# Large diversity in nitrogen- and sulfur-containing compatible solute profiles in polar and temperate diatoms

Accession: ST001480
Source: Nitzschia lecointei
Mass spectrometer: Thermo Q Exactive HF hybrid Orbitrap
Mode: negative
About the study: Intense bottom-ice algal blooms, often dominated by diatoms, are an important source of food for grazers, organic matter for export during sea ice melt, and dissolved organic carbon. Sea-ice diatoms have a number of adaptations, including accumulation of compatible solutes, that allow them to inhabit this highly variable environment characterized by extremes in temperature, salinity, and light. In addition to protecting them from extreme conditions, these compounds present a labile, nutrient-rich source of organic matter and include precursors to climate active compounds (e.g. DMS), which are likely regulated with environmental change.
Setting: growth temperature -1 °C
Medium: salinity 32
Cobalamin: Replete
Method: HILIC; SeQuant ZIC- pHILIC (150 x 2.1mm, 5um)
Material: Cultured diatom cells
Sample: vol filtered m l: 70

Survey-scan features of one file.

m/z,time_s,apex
89.013,994,2.7e5
216.089,994,2.7e5
71.013,994,2.6e5
123.019,994,2.3e5
202.073,994,2.3e5
164.046,994,2.3e5
172.062,994,2.3e5
173.083,994,2.2e5
201.078,994,2.0e5
110.043,994,2.0e5
113.035,994,2.0e5
84.008,994,1.7e5
108.056,994,1.3e5
203.093,994,1.3e5
138.030,994,1.3e5
184.062,994,1.2e5
60.957,995,2.7e5
185.083,995,1.2e5
119.060,998,1.0e5
60.869,1000,5.0e5
214.081,1000,1.4e5
61.005,1001,1.7e5
191.093,1001,1.0e5
61.017,1002,6.0e5
114.055,1002,1.2e5
61.027,1003,3.1e5
337.906,1004,1.8e5
61.010,1004,1.7e5
61.998,1005,1.8e5
158.934,1005,1.4e5
259.023,1005,1.3e5
164.082,1005,1.2e5
213.074,1006,2.4e5
176.932,1006,2.0e5
91.021,1006,1.5e5
80.011,1006,1.3e5
214.082,1007,2.2e5
110.024,1007,1.1e5
88.003,1007,1.0e5
157.051,1007,6.5e5
90.009,1007,5.4e5
147.067,1007,3.9e5
116.024,1007,3.1e5
133.040,1007,2.9e5
144.056,1007,2.4e5
146.035,1007,2.3e5
139.050,1007,2.0e5
135.055,1007,1.9e5
183.067,1007,1.8e5
113.035,1007,1.7e5
122.967,1007,1.6e5
143.107,1008,1.3e5
107.043,1009,5.4e5
66.009,1009,5.2e5
124.051,1009,4.5e5
96.008,1009,2.7e5
150.030,1009,1.9e5
173.083,1009,1.8e5
94.029,1009,1.7e5
100.039,1009,1.1e5
171.011,1010,1.5e5
162.959,1010,9.5e4
61.017,1011,7.1e5
61.005,1011,2.2e5
188.954,1011,1.2e5
61.010,1014,1.8e5
185.083,1014,1.1e5
72.008,1016,1.5e5
61.027,1017,3.3e5
160.051,1017,2.7e5
202.073,1017,2.6e5
146.071,1017,2.4e5
164.046,1017,2.2e5
120.019,1017,1.5e5
112.998,1018,1.7e5
115.039,1018,1.7e5
84.008,1018,1.6e5
108.056,1018,1.3e5
115.075,1018,1.3e5
99.008,1018,1.2e5
227.433,1020,2.3e5
95.979,1020,1.2e5
87.019,1021,1.8e5
63.999,1021,1.4e5
134.981,1021,1.1e5
246.930,1024,1.9e5
190.974,1026,1.2e5
112.984,1026,1.1e5
76.003,1027,1.8e5
222.915,1027,1.2e5
60.869,1029,5.8e5
60.957,1030,3.4e5
166.061,1030,2.0e5
157.051,1031,7.1e5
159.067,1031,5.6e5
133.051,1031,5.2e5
90.009,1031,4.5e5
162.067,1031,3.6e5
149.046,1031,3.5e5
189.078,1031,3.3e5
138.066,1031,3.3e5
161.045,1031,3.1e5
60.979,1031,2.9e5
119.024,1031,2.6e5
137.035,1031,2.6e5
173.046,1031,2.4e5
133.040,1031,2.3e5
216.089,1031,2.2e5
173.083,1031,2.0e5
184.062,1031,2.0e5
146.035,1031,1.8e5
161.083,1031,1.6e5
174.067,1031,1.5e5
113.035,1031,1.5e5
135.055,1031,1.5e5
63.999,1031,1.5e5
193.073,1031,1.4e5
164.082,1031,1.3e5
150.030,1031,1.2e5
123.019,1031,1.2e5
150.066,1033,5.2e5
61.027,1033,3.5e5
152.046,1033,2.3e5
84.019,1033,1.9e5
94.029,1033,1.6e5
140.046,1033,1.5e5
100.039,1033,1.4e5
89.023,1033,1.2e5
163.062,1034,6.7e5
61.998,1034,2.1e5
139.050,1034,1.5e5
143.107,1035,1.4e5
60.982,1036,5.2e5
60.957,1036,2.9e5
60.978,1036,1.9e5
228.070,1036,9.1e4
66.009,1037,7.3e5
82.040,1037,6.9e5
105.045,1037,6.4e5
110.035,1037,5.9e5
123.055,1037,5.6e5
107.024,1037,5.1e5
65.997,1037,4.8e5
99.019,1037,4.7e5
97.040,1037,3.6e5
202.073,1037,3.3e5
187.062,1037,2.9e5
111.019,1037,2.8e5
108.056,1037,2.7e5
134.071,1037,2.5e5
198.078,1037,2.2e5
138.030,1037,2.1e5
76.987,1037,2.0e5
210.078,1037,1.8e5
72.008,1037,1.8e5
110.024,1037,1.5e5
123.901,1037,1.4e5
72.992,1037,1.4e5
116.927,1038,2.9e5
162.959,1038,1.2e5
115.075,1038,9.5e4
101.060,1038,9.2e4
95.979,1039,1.4e5
88.003,1039,1.0e5
115.039,1040,1.5e5
76.990,1041,1.9e5
112.998,1042,1.3e5
148.952,1044,1.2e5
61.003,1046,5.2e5
61.009,1047,1.6e5
137.940,1047,1.3e5
111.008,1047,1.1e5
141.018,1047,1.0e5
61.027,1048,3.0e5
114.055,1048,1.5e5
89.023,1049,1.3e5
134.981,1049,1.1e5
97.040,1050,2.7e5
238.949,1050,2.1e5
137.035,1050,2.1e5
146.035,1050,1.5e5
127.050,1050,1.5e5
84.008,1050,1.3e5
91.021,1050,1.1e5
140.965,1051,3.1e5
162.959,1051,1.5e5
107.037,1051,1.4e5
259.023,1051,1.2e5
214.080,1052,1.4e5
72.992,1052,1.2e5
180.957,1053,3.6e5
117.018,1053,1.7e5
67.029,1054,2.0e5
143.107,1054,1.5e5
133.059,1054,1.1e5
61.017,1055,3.6e5
157.051,1058,7.3e5
93.008,1058,5.4e5
146.035,1058,2.0e5
63.999,1058,1.8e5
